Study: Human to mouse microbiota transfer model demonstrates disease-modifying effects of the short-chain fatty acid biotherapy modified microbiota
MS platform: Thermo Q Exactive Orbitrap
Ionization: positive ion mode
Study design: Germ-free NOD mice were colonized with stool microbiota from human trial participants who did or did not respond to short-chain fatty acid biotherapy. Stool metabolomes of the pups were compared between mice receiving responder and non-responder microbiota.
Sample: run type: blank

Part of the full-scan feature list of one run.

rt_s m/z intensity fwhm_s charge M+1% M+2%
127 98.071 8.3e5 5 - - -
127 140.082 8.0e5 4 - - -
127 113.071 5.6e5 4 - - -
127 101.071 5.3e5 5 - - -
177 219.175 6.1e5 117 - - -
191 680.475 4.0e6 13 1 50 14
191 663.455 2.4e6 16 1 51 12
192 610.185 2.4e6 15 1 58 39
192 684.204 1.1e6 16 1 67 48
193 536.167 9.3e6 17 1 51 34
194 462.148 1.6e6 19 1 39 32
194 445.121 4.6e5 21 1 42 32
206 394.244 5.7e5 21 - - -
211 304.249 3.1e7 74 1 18 2
211 199.170 1.2e7 75 1 14 -
211 287.222 9.6e6 73 1 17 2
211 111.117 3.3e6 80 1 10 -
211 303.290 1.7e6 78 - - -
211 320.317 1.1e6 77 - - -
211 309.204 5.2e5 61 1 22 -
212 279.160 6.4e6 77 1 18 -
213 259.191 3.3e6 69 - - -
213 205.087 8.0e5 78 - - -
214 213.149 2.4e6 71 - - -
214 364.343 4.8e5 61 1 34 -
214 437.374 4.6e5 71 - - -
216 204.139 5.3e5 28 - - -
219 178.058 7.9e5 30 - - -
220 264.254 1.8e6 66 1 17 -
220 308.280 1.0e6 65 - - -
220 289.275 6.4e5 71 - - -
220 260.195 4.9e5 51 - - -
221 247.227 2.3e6 67 1 17 -
221 306.301 6.9e5 75 - - -
221 149.024 9.1e6 69 1 11 -
221 288.253 4.9e5 29 - - -
222 253.180 5.9e5 68 - - -
223 236.113 4.4e7 21 1 10 -
223 159.066 1.3e7 20 1 8 1
223 223.097 6.7e6 63 1 13 -
223 241.069 9.7e5 13 1 8 -
223 135.117 6.5e5 65 - - -
223 205.144 4.9e5 24 - - -
224 177.055 7.0e6 64 - - -
224 209.191 1.7e6 63 - - -
224 153.128 8.0e5 69 1 13 -
228 191.180 1.1e6 67 - - -
228 244.228 7.7e5 67 1 23 -
230 183.079 7.5e5 14 - - -
230 133.101 5.5e5 25 - - -
231 158.154 1.5e7 24 1 10 -
231 272.222 5.3e5 12 1 23 -
231 191.165 4.8e5 23 - - -
232 169.123 6.1e5 65 - - -
234 151.112 8.5e5 22 1 12 -
234 207.192 5.3e5 8 - - -
235 228.196 6.5e6 55 1 15 2
235 268.212 1.2e6 20 - - -
236 224.186 4.5e7 18 1 11 1
236 174.113 4.6e5 19 - - -
237 207.160 9.4e7 18 1 12 1
237 151.097 6.7e6 18 1 6 -
237 234.134 3.9e6 23 1 11 -
237 133.086 2.2e6 17 1 10 -
237 145.123 1.6e6 19 1 10 -
237 289.293 4.9e5 28 - - -
238 217.108 8.8e6 23 1 12 -
238 229.142 6.7e5 16 - - -
239 211.170 5.5e5 63 - - -
239 207.176 4.8e5 8 - - -
240 288.290 2.4e6 34 - - -
241 251.186 1.8e6 30 1 15 -
241 89.060 1.4e6 21 - - -
241 107.071 1.1e6 21 - - -
241 214.181 1.0e6 56 - - -
241 164.137 9.6e5 19 - - -
241 304.285 4.6e5 54 - - -
244 163.133 1.2e7 18 - - -
244 180.160 2.6e6 18 1 10 -
245 200.165 1.0e6 50 - - -
250 266.173 6.2e5 13 - - -
251 216.196 6.6e5 52 - - -
252 244.191 9.2e6 12 1 13 2
252 226.181 4.8e6 13 - - -
253 227.165 7.3e5 78 - - -
253 270.219 7.8e5 42 - - -
253 338.342 7.5e5 82 - - -
253 119.086 5.0e5 41 - - -
253 277.230 4.6e5 40 - - -
255 171.150 1.0e6 85 - - -
257 149.118 1.9e6 18 - - -
257 179.107 1.0e6 72 - - -
260 680.522 2.1e6 35 - - -
261 209.154 4.7e5 61 - - -
263 172.134 9.2e5 64 - - -
264 331.255 6.3e5 28 - - -
266 230.176 1.6e6 11 1 12 -
266 193.144 7.7e5 16 - - -
267 212.165 1.3e6 10 - - -
267 109.101 5.5e5 72 - - -
